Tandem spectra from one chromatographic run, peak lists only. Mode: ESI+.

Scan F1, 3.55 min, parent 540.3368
+++ (> 20 %):
296.144; 245.165; 86.048
++ (5–20 %):
538.240; 538.220; 537.297; 537.226; 409.234; 381.238; 297.149; 268.146; 255.089; 227.152; 207.085; 207.039; 199.153; 195.059; 183.045; 163.004; 155.051; 154.088; 120.040; 110.018; 87.052; 80.984
+ (≤ 5 %):
152.037; 136.037; 132.064

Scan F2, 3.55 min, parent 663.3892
+++ (> 20 %):
663.389
++ (5–20 %):
661.342; 661.265; 660.367; 660.271; 568.346; 408.219; 313.175; 228.146; 194.089; 183.119; 166.090; 114.086
+ (≤ 5 %):
618.367; 569.349; 436.219; 410.229; 409.224; 341.172; 227.088; 211.117; 163.006; 156.045; 136.037; 120.039; 110.028; 86.048; 70.013

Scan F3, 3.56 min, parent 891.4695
+++ (> 20 %):
889.547; 409.172; 408.169; 407.183; 227.078
++ (5–20 %):
891.460; 889.472; 889.400; 889.340; 888.474; 888.352; 562.323; 485.270; 462.255; 457.275; 410.175; 390.156; 372.179; 362.159; 319.128; 245.090; 199.080; 182.051; 163.005; 156.041; 120.039; 86.048
+ (≤ 5 %):
391.157

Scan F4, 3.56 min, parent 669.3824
+++ (> 20 %):
667.373; 667.325; 667.270; 666.392; 666.256; 425.195; 408.183; 397.198; 342.166; 329.161; 312.102; 245.162; 227.081; 183.120; 176.038; 170.124; 163.007; 156.068; 136.037; 120.040; 110.028; 86.048
++ (5–20 %):
538.292; 426.197; 241.062; 202.058; 197.100; 184.077

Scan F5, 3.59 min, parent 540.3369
+++ (> 20 %):
296.143; 245.163; 207.086; 86.048
++ (5–20 %):
538.231; 538.195; 537.224; 409.236; 381.240; 339.188; 297.146; 268.144; 246.166; 227.151; 226.095; 211.118; 199.152; 195.059; 183.045; 155.047; 140.107; 136.038; 132.062; 87.051
+ (≤ 5 %):
329.158; 137.022; 120.040

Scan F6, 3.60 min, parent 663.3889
+++ (> 20 %):
663.388; 550.359; 451.284; 423.289; 338.193; 86.048
++ (5–20 %):
661.288; 661.241; 660.338; 660.269; 551.364; 452.289; 424.292; 339.197; 310.198; 228.147; 227.151; 215.113; 213.135; 199.152; 185.134; 183.118; 166.089; 163.006; 136.038; 120.041; 116.029
+ (≤ 5 %):
176.040

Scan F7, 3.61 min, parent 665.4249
+++ (> 20 %):
663.388; 550.357; 452.289; 451.285; 423.288; 339.197; 338.193; 310.196; 215.113; 116.029; 86.048
++ (5–20 %):
551.363; 522.364; 424.292; 326.228; 227.149; 213.133; 199.153; 185.135; 87.051
+ (≤ 5 %):
663.329; 663.280; 663.259; 662.278; 311.199; 225.099; 197.100

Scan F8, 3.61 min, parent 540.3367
+++ (> 20 %):
296.144; 245.164; 207.086; 86.048
++ (5–20 %):
538.235; 538.199; 537.233; 537.197; 409.237; 381.241; 297.145; 268.147; 227.151; 227.113; 226.092; 211.119; 199.152; 195.060; 183.117; 183.048; 168.070; 163.007; 155.047; 140.107; 132.062; 120.040; 114.085; 87.050

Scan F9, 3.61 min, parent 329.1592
+++ (> 20 %):
329.159; 327.155; 327.120; 311.146; 293.139; 282.094; 265.101; 251.117; 251.086; 237.104; 213.064; 201.071; 200.046; 175.048; 161.027; 137.021; 123.003; 95.003
++ (5–20 %):
310.092; 284.108; 268.076; 253.107; 249.103; 199.047; 176.038; 143.048; 105.025; 91.007

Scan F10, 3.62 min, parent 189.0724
+++ (> 20 %):
189.071; 174.060; 161.073; 159.058; 147.055; 147.031; 146.047; 146.026; 145.040; 132.030; 131.022; 118.022; 107.017; 95.004
++ (5–20 %):
187.059; 175.029; 171.061; 162.058; 160.066; 160.042; 148.037; 144.044; 134.021; 133.018; 130.025; 121.038; 115.012; 108.024

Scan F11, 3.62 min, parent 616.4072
+++ (> 20 %):
616.406; 485.306; 386.232; 273.139; 271.124; 245.143; 215.129; 98.051
++ (5–20 %):
614.335; 614.268; 613.257; 540.002; 486.312; 387.238; 376.211; 358.235; 277.135; 274.141; 272.128; 249.138; 246.146; 229.130; 227.129; 216.133; 214.080; 150.055; 120.040; 86.048

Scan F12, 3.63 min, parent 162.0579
+++ (> 20 %):
162.059; 133.049; 132.042; 118.023; 117.016
++ (5–20 %):
160.042; 148.038; 147.056; 146.059; 146.029; 145.040; 135.051; 134.021; 131.030; 130.025; 122.055; 122.021; 120.038; 120.004; 119.031; 115.014; 108.036; 108.000; 106.021; 105.002; 94.020; 92.002; 91.006

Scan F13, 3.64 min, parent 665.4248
+++ (> 20 %):
663.386; 550.360; 452.288; 451.285; 423.287; 338.194; 310.196; 229.130; 215.112; 194.089; 166.090; 116.030; 86.048
++ (5–20 %):
663.264; 662.319; 570.336; 569.332; 551.360; 424.291; 339.197; 326.228; 313.176; 227.150; 213.133; 199.155; 185.135; 176.038; 70.013

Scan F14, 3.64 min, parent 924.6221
+++ (> 20 %):
924.623; 793.523; 680.437; 609.397; 591.388; 510.326; 492.313; 409.273; 310.196
++ (5–20 %):
794.528; 694.453; 681.438; 610.400; 592.390; 581.369; 511.329; 493.317; 484.307; 411.252; 410.272; 393.239; 385.235; 381.275; 371.219; 311.201; 272.141; 211.117; 197.100

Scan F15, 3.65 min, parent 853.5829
+++ (> 20 %):
853.583; 722.485; 610.401; 609.398; 538.358; 520.345; 439.283; 338.230; 239.152; 237.136; 211.154; 98.051
++ (5–20 %):
851.561; 851.470; 851.398; 850.484; 850.424; 850.374; 723.486; 611.399; 539.361; 521.348; 494.326; 440.286; 421.273; 339.235; 240.153; 181.139

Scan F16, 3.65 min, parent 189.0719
+++ (> 20 %):
189.073; 147.054; 146.048; 145.039; 132.029
++ (5–20 %):
174.059; 173.048; 171.060; 162.056; 161.075; 160.041; 159.057; 148.040; 147.032; 146.024; 144.041; 133.037; 131.022; 130.027; 121.035; 119.016; 118.024; 115.013; 108.024; 107.016; 95.003; 91.007
+ (≤ 5 %):
187.056

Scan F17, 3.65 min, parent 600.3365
+++ (> 20 %):
372.180; 120.040; 116.029; 86.048
++ (5–20 %):
600.330; 598.227; 597.226; 418.194; 373.185; 344.183; 259.122; 229.131; 197.100; 195.061; 121.041
+ (≤ 5 %):
597.311; 281.132; 270.092; 244.074; 239.083; 233.143; 225.095; 183.118; 177.024; 163.004; 80.984

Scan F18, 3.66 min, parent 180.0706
+++ (> 20 %):
180.070; 162.058; 147.032; 146.025; 133.013
++ (5–20 %):
163.063; 150.057; 148.035; 134.057; 134.021; 132.006; 124.035; 119.030; 118.025; 109.009; 106.022; 91.007
+ (≤ 5 %):
178.052; 160.045; 149.044; 138.018; 115.011; 107.024; 104.004

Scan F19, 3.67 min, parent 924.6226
+++ (> 20 %):
924.620; 793.523; 681.440; 680.436; 609.397; 591.388; 510.325; 492.314; 409.271; 310.196
++ (5–20 %):
922.519; 794.528; 694.450; 610.404; 592.390; 581.368; 511.329; 493.318; 484.310; 411.252; 410.275; 393.239; 381.275; 371.219; 311.200; 211.118; 197.100; 183.118

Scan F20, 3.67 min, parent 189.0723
+++ (> 20 %):
189.073; 147.055; 146.047; 145.040; 132.029
++ (5–20 %):
187.057; 174.053; 173.044; 172.042; 171.060; 162.060; 161.073; 160.043; 159.058; 155.026; 148.038; 147.032; 144.044; 133.038; 133.013; 131.024; 130.026; 119.026; 118.022; 115.012; 108.022; 107.016; 95.004

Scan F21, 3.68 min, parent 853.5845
+++ (> 20 %):
853.584; 851.462; 851.406; 851.367; 850.483; 722.483; 610.403; 609.395; 539.361; 538.359; 520.347; 440.283; 439.286; 421.271; 338.229; 239.151; 237.136; 211.154; 181.139; 98.051
++ (5–20 %):
851.552; 850.317; 723.487; 611.408; 521.350; 339.235; 120.041; 86.048

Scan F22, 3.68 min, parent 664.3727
+++ (> 20 %):
664.372
++ (5–20 %):
662.282; 661.406; 661.294; 551.283; 550.354; 451.285; 423.289; 408.215; 338.192; 313.173; 229.130; 194.088; 166.090; 116.029; 86.048
+ (≤ 5 %):
661.233; 569.326; 452.289; 424.288; 339.196; 310.194; 215.113; 211.117; 163.006; 120.040; 95.998; 70.012

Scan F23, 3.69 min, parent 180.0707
+++ (> 20 %):
162.057; 149.046; 148.037; 147.032; 146.024; 134.020; 133.015; 124.035
++ (5–20 %):
180.071; 178.092; 160.044; 140.032; 138.042; 138.019; 137.034; 136.063; 136.039; 121.036; 120.004; 119.034; 111.007; 110.029; 109.009; 108.004; 105.023; 103.010; 91.008; 80.982

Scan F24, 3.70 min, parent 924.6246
+++ (> 20 %):
924.623; 922.506; 793.525; 681.441; 680.434; 609.397; 591.388; 510.325; 492.312; 439.319; 409.273; 326.230; 310.195
++ (5–20 %):
921.483; 794.526; 610.403; 592.383; 589.297; 581.368; 411.251; 393.240; 381.274; 377.175; 371.220; 213.134; 211.118; 197.100; 183.119

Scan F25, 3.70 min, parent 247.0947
+++ (> 20 %):
204.074; 188.077; 164.037; 138.054
++ (5–20 %):
245.103; 229.074; 218.090; 206.090; 206.057; 202.061; 200.081; 190.058; 189.053; 188.044; 186.060; 176.041; 175.058; 174.062; 165.047; 160.041; 150.054; 148.039; 146.024; 136.036; 124.036; 122.019; 94.018; 91.007

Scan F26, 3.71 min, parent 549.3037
+++ (> 20 %):
285.165; 247.095; 229.085; 126.999
++ (5–20 %):
547.346; 547.245; 546.244; 286.171; 267.156; 257.136; 248.101; 239.156; 227.082; 211.119; 211.069; 207.087; 195.058; 191.081; 184.043; 183.086; 145.012; 136.039; 108.985; 103.032; 96.983; 86.048; 85.016; 80.984

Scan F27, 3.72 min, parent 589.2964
+++ (> 20 %):
589.299
++ (5–20 %):
587.336; 587.240; 586.319; 586.254; 358.197; 287.095; 245.106; 226.096; 217.109; 120.041; 86.048
+ (≤ 5 %):
329.156; 258.091; 251.156; 227.093; 195.158; 195.061; 185.134; 184.072; 163.007; 151.038; 136.039; 123.999; 110.029; 95.999; 80.984; 70.012

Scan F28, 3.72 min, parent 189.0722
+++ (> 20 %):
189.072; 174.048; 160.042; 147.059; 147.033; 146.047; 145.040; 132.031; 131.022; 115.012; 107.014; 95.004
++ (5–20 %):
172.078; 172.049; 161.071; 160.066; 159.054; 148.040; 146.025; 144.043; 134.021; 133.018; 130.025; 122.019; 121.035; 118.023; 117.017; 108.025

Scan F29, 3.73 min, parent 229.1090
+++ (> 20 %):
229.108; 125.031; 105.026
++ (5–20 %):
213.069; 186.061; 184.044; 182.067; 161.036; 110.005; 106.028; 103.010; 79.006
+ (≤ 5 %):
210.065; 200.078; 200.041; 185.054; 175.060; 174.051; 172.044; 160.042

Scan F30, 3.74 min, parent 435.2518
+++ (> 20 %):
335.180; 207.086; 151.088
++ (5–20 %):
435.255; 433.222; 433.173; 432.223; 336.184; 292.182; 222.084; 208.089; 179.087; 152.091; 120.040; 116.028
+ (≤ 5 %):
282.098; 277.172; 229.127; 80.984

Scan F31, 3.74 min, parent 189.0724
+++ (> 20 %):
189.073; 174.054; 173.028; 159.058; 147.053; 146.048; 145.040; 117.029; 115.011
++ (5–20 %):
175.055; 172.042; 171.060; 163.042; 161.046; 160.042; 149.024; 146.025; 133.035; 132.031; 131.023; 130.026; 122.019; 121.034; 119.031; 119.009; 118.025; 95.003; 91.008

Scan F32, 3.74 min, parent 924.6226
+++ (> 20 %):
924.622; 793.522; 680.436; 609.400; 591.384; 510.324; 492.311; 439.321; 409.272; 310.195
++ (5–20 %):
922.506; 922.444; 921.433; 794.528; 681.441; 610.396; 581.376; 552.411; 411.253; 393.241; 381.276; 377.170; 326.228; 272.139; 213.134; 211.116; 197.101; 86.048

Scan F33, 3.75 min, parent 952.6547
+++ (> 20 %):
952.657; 950.490; 949.551; 949.477; 822.556; 821.555; 709.478; 708.470; 637.426; 538.356; 437.303; 229.132; 211.119; 100.068
++ (5–20 %):
950.327; 949.344; 638.426; 619.415; 581.362; 545.315; 520.342; 438.307; 338.233; 183.117; 163.004; 136.039; 120.040; 86.048

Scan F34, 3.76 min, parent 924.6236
+++ (> 20 %):
924.621; 793.523; 680.438; 609.400; 510.326; 492.310; 439.319; 377.171; 326.228; 310.196
++ (5–20 %):
922.463; 921.477; 921.418; 794.527; 681.436; 610.401; 591.386; 581.361; 552.410; 411.251; 409.270; 393.239; 381.274; 371.218; 227.152; 213.134; 211.118; 197.101

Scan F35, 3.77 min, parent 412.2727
+++ (> 20 %):
410.225; 410.183; 410.152; 182.087; 154.088; 70.013
++ (5–20 %):
412.273; 410.261; 394.160; 392.135; 366.156; 337.131; 280.115; 214.060; 195.063; 190.056; 189.027; 188.037; 183.090; 164.039; 162.058; 155.091; 151.043; 140.106; 137.023; 95.999; 86.049; 80.983

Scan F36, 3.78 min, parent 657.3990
+++ (> 20 %):
283.146; 245.106; 228.146; 217.107; 211.118; 183.119
++ (5–20 %):
655.337; 655.291; 655.240; 654.351; 654.277; 527.288; 472.287; 430.224; 342.171; 284.150; 281.130; 270.091; 246.106; 229.148; 195.057; 186.081; 184.123; 136.037; 120.041; 86.048; 80.984; 70.013

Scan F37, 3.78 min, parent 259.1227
+++ (> 20 %):
259.123; 244.098; 243.091; 229.073; 201.073; 163.091; 149.072; 135.054
++ (5–20 %):
257.143; 257.105; 257.061; 245.100; 240.083; 239.133; 230.073; 228.063; 216.075; 215.075; 214.056; 200.079; 176.041; 174.060; 172.045; 148.065; 147.055; 137.023; 121.034; 80.985

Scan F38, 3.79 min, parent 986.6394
+++ (> 20 %):
986.640
+ (≤ 5 %):
984.520; 984.453; 984.349; 983.521; 983.484; 983.414; 669.466; 668.465; 663.407; 592.373; 574.354; 572.304; 556.383; 555.372; 494.301; 493.296; 475.289; 442.286; 392.243; 364.249; 329.194; 293.168; 272.144; 211.119; 180.074; 136.038; 86.048

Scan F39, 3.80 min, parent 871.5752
+++ (> 20 %):
552.410; 440.323; 439.320; 340.245; 326.229; 320.144; 213.134
++ (5–20 %):
871.569; 554.416; 553.412; 524.413; 453.336; 441.324; 433.237; 411.324; 341.248; 327.232; 321.148; 227.150; 199.153; 155.047; 86.047
+ (≤ 5 %):
869.401; 868.458; 525.419; 507.382; 412.324; 281.202

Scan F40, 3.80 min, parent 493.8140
+++ (> 20 %):
492.208; 492.161; 491.285; 491.210; 491.184; 293.169; 251.117; 245.164; 233.103; 195.059; 180.072; 157.100; 132.062; 128.104; 95.002; 86.048
++ (5–20 %):
477.176; 476.170; 475.185; 448.200; 263.120; 205.107; 188.039; 138.017; 120.040; 110.028; 80.985; 72.028

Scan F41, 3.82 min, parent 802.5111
+++ (> 20 %):
802.514
++ (5–20 %):
800.383; 800.358; 799.361; 630.424; 263.156; 86.048
+ (≤ 5 %):
800.479; 799.440; 799.296; 632.432; 631.420; 602.434; 519.354; 517.330; 489.340; 406.257; 393.233; 309.204; 291.151; 229.130; 211.121; 184.080; 183.120; 173.061; 136.038; 120.039; 110.029

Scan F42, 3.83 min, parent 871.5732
+++ (> 20 %):
552.410; 440.323; 439.321; 340.246; 326.229; 320.145; 227.151; 213.134
++ (5–20 %):
871.571; 869.439; 868.445; 868.379; 553.411; 524.414; 453.335; 433.236; 411.324; 394.296; 341.247; 327.232; 321.147; 281.203; 199.152; 185.134; 86.048
+ (≤ 5 %):
869.383; 454.338; 441.327

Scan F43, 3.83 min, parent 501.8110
+++ (> 20 %):
500.221; 499.256; 499.186; 487.285; 245.163; 180.071; 157.099; 132.062; 86.048; 72.028
++ (5–20 %):
459.290; 388.214; 335.188; 293.170; 274.132; 244.075; 195.058; 185.097; 156.102; 152.072; 120.040; 80.985

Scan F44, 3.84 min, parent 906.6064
+++ (> 20 %):
906.606; 904.519; 774.482; 662.416; 661.395; 591.383; 590.358; 572.343; 492.314; 491.283; 473.272; 409.272; 393.240; 390.228; 310.195; 292.184; 291.153; 263.155; 211.117; 150.056
++ (5–20 %):
904.425; 903.459; 775.505; 592.388; 573.343; 493.314; 391.228; 197.100

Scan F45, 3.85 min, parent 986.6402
+++ (> 20 %):
986.638
++ (5–20 %):
984.509; 983.503
+ (≤ 5 %):
984.449; 983.412; 966.405; 668.463; 663.405; 572.296; 555.373; 493.293; 474.276; 442.285; 392.252; 365.155; 293.168; 245.099; 229.133; 228.151; 227.079; 180.072; 163.005; 140.105; 136.037; 120.040; 110.028; 86.047; 80.985

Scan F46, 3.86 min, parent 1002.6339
+++ (> 20 %):
1002.635
++ (5–20 %):
760.467; 489.303
+ (≤ 5 %):
1000.613; 984.626; 874.557; 873.550; 871.538; 761.469; 690.431; 689.427; 672.418; 671.414; 591.359; 590.354; 588.336; 573.349; 572.345; 493.302; 492.314; 490.308; 392.241; 391.233; 390.229; 310.197; 293.168; 277.134; 152.073

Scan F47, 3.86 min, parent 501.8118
+++ (> 20 %):
500.269; 500.191; 499.218; 390.226; 245.164; 211.116; 180.071; 152.072; 132.064; 86.048
++ (5–20 %):
489.304; 487.285; 484.168; 457.168; 419.158; 335.187; 293.168; 277.134; 202.060; 195.058; 177.073; 157.099; 120.039; 80.984

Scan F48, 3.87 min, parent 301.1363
+++ (> 20 %):
301.138; 229.144; 153.068
++ (5–20 %):
299.121; 284.115; 283.125; 258.128; 257.145; 255.100; 254.098; 244.076; 240.075; 233.104; 226.065; 213.066; 211.065; 202.058; 192.071; 186.062; 160.043; 151.048; 146.061; 138.041; 120.040; 111.050; 105.026; 103.011; 91.008

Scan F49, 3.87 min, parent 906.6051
+++ (> 20 %):
906.608; 661.394; 591.386; 492.312; 393.239; 310.197; 292.184
++ (5–20 %):
904.510; 904.453; 903.465; 903.417; 775.509; 774.481; 662.424; 592.401; 590.353; 572.341; 493.322; 491.284; 473.268; 409.268; 390.232; 291.151; 282.162; 211.117; 152.107; 150.056; 86.048

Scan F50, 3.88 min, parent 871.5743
+++ (> 20 %):
869.411; 868.452; 552.410; 440.326; 439.320; 357.185; 340.242; 326.229; 320.144; 213.132
++ (5–20 %):
869.500; 869.348; 868.371; 868.305; 553.409; 524.409; 470.279; 453.338; 433.236; 411.322; 327.230; 321.147; 227.152; 227.086; 211.119; 136.036; 120.039; 86.048

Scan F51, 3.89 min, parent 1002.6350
+++ (> 20 %):
1002.635
++ (5–20 %):
760.465; 489.304
+ (≤ 5 %):
1000.624; 1000.501; 999.536; 874.558; 873.552; 761.467; 690.430; 689.427; 687.412; 672.421; 671.417; 663.405; 591.363; 590.355; 588.337; 572.346; 493.297; 490.306; 411.253; 392.245; 390.228; 310.196; 293.172; 211.117; 152.069

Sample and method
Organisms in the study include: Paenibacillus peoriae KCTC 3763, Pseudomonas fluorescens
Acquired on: impact HD
Sample: time: day 1; material: ground coffee culture extract; extract: 50% methanol in water
Title: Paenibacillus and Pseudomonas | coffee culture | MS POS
